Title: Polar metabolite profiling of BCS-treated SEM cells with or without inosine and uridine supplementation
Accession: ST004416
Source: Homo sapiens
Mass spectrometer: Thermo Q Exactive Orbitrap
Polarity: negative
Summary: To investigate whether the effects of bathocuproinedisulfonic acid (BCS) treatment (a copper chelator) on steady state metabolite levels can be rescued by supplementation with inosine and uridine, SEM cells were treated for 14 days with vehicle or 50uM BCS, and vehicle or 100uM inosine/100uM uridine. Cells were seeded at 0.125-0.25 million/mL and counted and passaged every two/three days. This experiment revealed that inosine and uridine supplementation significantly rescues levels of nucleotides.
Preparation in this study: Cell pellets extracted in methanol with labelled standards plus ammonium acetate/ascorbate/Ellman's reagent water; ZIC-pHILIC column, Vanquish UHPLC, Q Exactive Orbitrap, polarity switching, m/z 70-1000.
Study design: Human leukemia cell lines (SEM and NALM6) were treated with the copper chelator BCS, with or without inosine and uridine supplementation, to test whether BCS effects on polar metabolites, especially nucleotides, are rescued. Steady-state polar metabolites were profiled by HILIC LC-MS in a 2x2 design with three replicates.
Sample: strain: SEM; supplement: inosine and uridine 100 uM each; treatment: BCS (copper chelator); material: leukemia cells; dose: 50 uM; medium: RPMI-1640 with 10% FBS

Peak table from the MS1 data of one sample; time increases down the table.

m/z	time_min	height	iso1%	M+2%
274.881	16.42	1.8e4	-	-
406.902	16.44	1.5e5	-	-
442.962	16.44	4.6e4	-	-
283.961	16.44	4.1e4	-	-
492.864	16.44	2.9e4	-	-
484.879	16.44	2.6e4	-	-
363.996	16.44	2.4e4	-	-
468.958	16.44	2.3e4	-	-
127.078	16.44	2.1e4	-	-
139.011	16.44	2.1e4	-	-
333.019	16.44	2.0e4	-	-
199.098	16.44	1.8e4	-	-
112.989	16.46	1.5e5	-	-
314.886	16.46	7.4e4	-	-
310.902	16.46	4.8e4	-	-
392.863	16.46	3.9e4	-	-
341.109	16.46	2.1e4	-	-
143.036	16.46	2.0e4	-	-
234.922	16.46	1.9e4	-	-
158.977	16.48	6.8e4	-	-
389.985	16.48	2.4e4	-	-
103.040	16.48	2.1e4	-	-
521.983	16.48	2.1e4	-	-
339.057	16.48	2.1e4	-	-
90.028	16.48	1.9e4	-	-
139.053	16.48	1.8e4	-	-
401.959	16.50	2.2e5	15	10
181.015	16.50	2.2e4	-	-
130.089	16.50	2.1e4	-	-
173.047	16.50	2.1e4	-	-
425.971	16.52	1.3e5	18	-
137.045	16.52	2.3e4	-	-
152.048	16.52	2.0e4	-	-
177.093	16.52	1.8e4	-	-
129.021	16.54	9.9e5	-	-
127.053	16.54	2.3e4	-	-
252.994	16.54	1.9e4	-	-
499.149	16.56	2.8e4	-	-
383.047	16.56	2.1e4	-	-
194.988	16.56	1.9e4	-	-
